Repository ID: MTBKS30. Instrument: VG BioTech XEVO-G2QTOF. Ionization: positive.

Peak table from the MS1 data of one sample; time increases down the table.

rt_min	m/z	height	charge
10.62	91.503	3.6e2	-
10.62	225.169	1.4e2	-
10.63	283.262	4.5e2	-
10.63	255.228	1.9e2	-
10.63	171.149	1.7e2	-
10.66	113.017	4.7e2	-
10.66	223.989	3.5e2	-
10.66	267.268	3.1e2	-
10.66	128.105	2.8e2	-
10.66	169.084	1.3e2	-
10.67	186.978	2.1e2	-
10.67	156.991	1.9e2	-
10.67	101.071	2.1e2	-
10.68	85.074	1.6e2	-
10.68	131.533	3.1e2	-
10.69	226.181	2.5e2	-
10.70	143.956	1.3e2	-
10.70	113.017	4.5e2	-
10.70	171.145	1.8e2	-
10.70	195.992	1.3e2	-
10.71	190.959	2.3e2	-
10.71	284.906	2.1e2	-
10.71	240.161	1.8e2	-
10.71	130.051	1.6e2	-
10.71	158.988	1.4e2	-
10.71	109.521	1.3e2	-
10.71	85.074	2.6e2	-
10.71	130.047	1.6e2	-
10.72	102.129	1.4e2	-
10.73	156.987	2.0e2	-
10.73	281.247	1.3e2	-
10.73	186.981	3.4e2	-
10.73	131.536	2.9e2	-
10.73	114.016	1.6e2	-
10.73	174.954	1.3e2	-
10.73	140.994	3.1e2	-
10.73	148.062	1.5e2	-
10.74	90.506	5.5e2	-
10.74	142.988	1.4e2	-
10.74	284.911	3.4e2	-
10.75	141.982	3.0e2	-
10.75	128.107	3.0e2	-
10.75	354.413	2.2e2	-
10.76	141.985	1.3e2	-
10.77	90.502	4.7e2	-
10.77	149.930	1.5e2	-
10.78	149.023	1.5e2	-
10.78	182.957	1.4e2	-
10.78	188.957	2.5e2	-
10.84	408.369	1.5e2	-
10.85	524.367	4.1e2	-
10.85	112.019	5.2e2	-
10.85	279.229	2.7e2	-
10.85	363.309	2.1e2	-
10.85	597.453	1.4e2	-
10.86	245.227	3.8e2	-
10.86	381.073	3.7e2	-
10.86	182.962	1.8e2	-
10.86	112.085	1.2e2	-
10.87	381.079	3.9e2	-
10.87	227.202	3.2e2	-
10.87	633.406	1.6e2	-
10.87	163.037	1.4e2	-
10.87	139.109	1.4e2	-
10.88	297.243	3.6e2	-
10.88	391.284	1.6e2	-
10.88	223.988	4.3e2	-
10.88	265.257	3.8e2	-
10.88	595.166	1.7e2	-
10.88	365.245	1.5e2	-
10.88	509.409	1.3e2	-
10.89	149.025	5.3e2	-
10.89	153.123	3.7e2	-
10.89	369.227	2.8e2	-
10.89	547.378	2.8e2	-
10.89	548.370	1.8e2	-
10.89	553.432	1.7e2	-
10.89	466.422	1.6e2	-
10.89	649.395	1.4e2	-
10.90	377.331	4.9e2	-
10.90	466.403	2.1e2	-
10.90	299.258	1.8e2	-
10.91	526.432	4.1e2	-
10.91	635.415	3.6e2	-
10.91	352.322	3.4e2	-
10.91	341.212	2.7e2	-
10.91	200.162	2.2e2	-
10.91	123.114	1.7e2	-
10.91	483.419	1.3e2	-
10.92	438.377	5.3e2	-
10.92	110.019	4.7e2	-
10.92	482.407	4.5e2	1
10.92	459.303	4.5e2	-
10.92	153.128	4.3e2	-
10.92	591.388	4.1e2	-
10.92	343.226	2.5e2	-
10.92	394.350	2.3e2	-
10.92	723.476	1.8e2	-
10.92	767.502	1.7e2	-
10.92	311.291	1.5e2	-
10.92	163.041	1.5e2	-
10.92	927.255	1.5e2	-
10.96	459.312	5.7e2	-
10.96	315.193	5.3e2	-
10.96	255.230	5.0e2	-
10.96	435.286	5.0e2	-
10.96	547.360	4.3e2	-
10.96	570.459	4.1e2	-
10.96	163.111	4.1e2	-
10.96	167.108	4.0e2	-
10.96	316.202	4.0e2	-
10.96	291.201	3.3e2	-
10.96	631.398	3.3e2	-
10.96	187.129	3.0e2	-
10.96	289.180	3.0e2	-
10.96	658.519	3.0e2	-
10.96	391.294	2.8e2	-
10.96	510.433	2.4e2	-
10.96	655.376	2.2e2	-
10.96	173.133	2.2e2	-
10.96	235.135	1.9e2	-
10.96	151.096	1.9e2	-
10.96	679.448	1.8e2	-
10.96	632.414	1.7e2	-
10.96	95.087	1.7e2	-
10.96	373.255	1.6e2	-
10.96	111.116	1.5e2	-
10.96	213.221	1.4e2	-
10.96	135.083	1.3e2	-
10.97	333.300	4.0e2	-
10.97	626.671	3.2e2	-
10.97	460.310	2.3e2	-
10.97	109.100	2.1e2	-
10.97	527.442	1.6e2	-
10.97	421.339	1.4e2	-
10.99	615.411	5.4e2	-
10.99	371.256	5.1e2	-
10.99	207.158	3.6e2	-
10.99	299.201	2.7e2	-
10.99	179.068	2.6e2	-
10.99	241.213	2.4e2	-
10.99	702.540	2.2e2	-
10.99	279.095	2.0e2	-
10.99	137.133	1.8e2	-
10.99	473.313	1.4e2	-
11.00	459.322	2.5e2	-
11.00	171.154	2.5e2	-
11.02	482.402	2.9e2	-
11.02	371.251	2.8e2	-
11.02	136.022	2.6e2	-
11.02	297.248	2.5e2	-
11.02	679.433	2.1e2	-
11.02	763.223	2.0e2	-
11.02	212.165	1.7e2	-
11.02	284.332	1.5e2	-
11.03	356.353	4.8e2	-
11.03	295.226	3.5e2	-
11.03	88.075	1.6e2	-
11.03	285.279	1.5e2	-
11.03	633.432	1.3e2	-
11.05	171.148	5.2e2	-
11.05	611.319	2.2e2	-
11.05	635.426	2.1e2	-
11.05	170.097	2.1e2	-
11.05	100.076	1.9e2	-
11.05	195.125	1.4e2	-
11.05	171.101	1.3e2	-
11.09	254.151	2.0e2	-
11.09	503.327	1.7e2	-
11.09	415.266	1.6e2	-
11.09	182.194	1.4e2	-
11.11	609.286	4.1e2	-
11.11	653.260	3.9e2	-
11.11	284.295	3.2e2	-
11.11	153.142	2.3e2	-
11.13	241.157	2.2e2	-
11.13	124.114	1.4e2	-
11.15	184.133	3.2e2	-
11.15	149.027	1.3e2	-
11.16	235.180	3.9e2	-
11.16	102.074	1.8e2	-
11.16	637.246	1.6e2	-
11.16	158.152	1.5e2	-
11.16	233.076	1.4e2	-
11.18	146.979	5.8e2	-
11.18	638.264	4.5e2	-
11.18	140.107	2.0e2	-
11.22	112.087	2.7e2	-
11.22	469.259	2.1e2	-
11.23	599.412	4.4e2	-
11.23	242.284	2.5e2	-
11.23	649.427	2.5e2	-
11.23	587.332	2.2e2	-
11.23	251.180	1.9e2	-
11.23	129.108	1.7e2	-
11.23	532.323	1.6e2	-
11.23	169.080	1.4e2	-
11.25	227.179	3.1e2	-
11.25	299.194	2.8e2	-
11.25	517.351	2.4e2	-
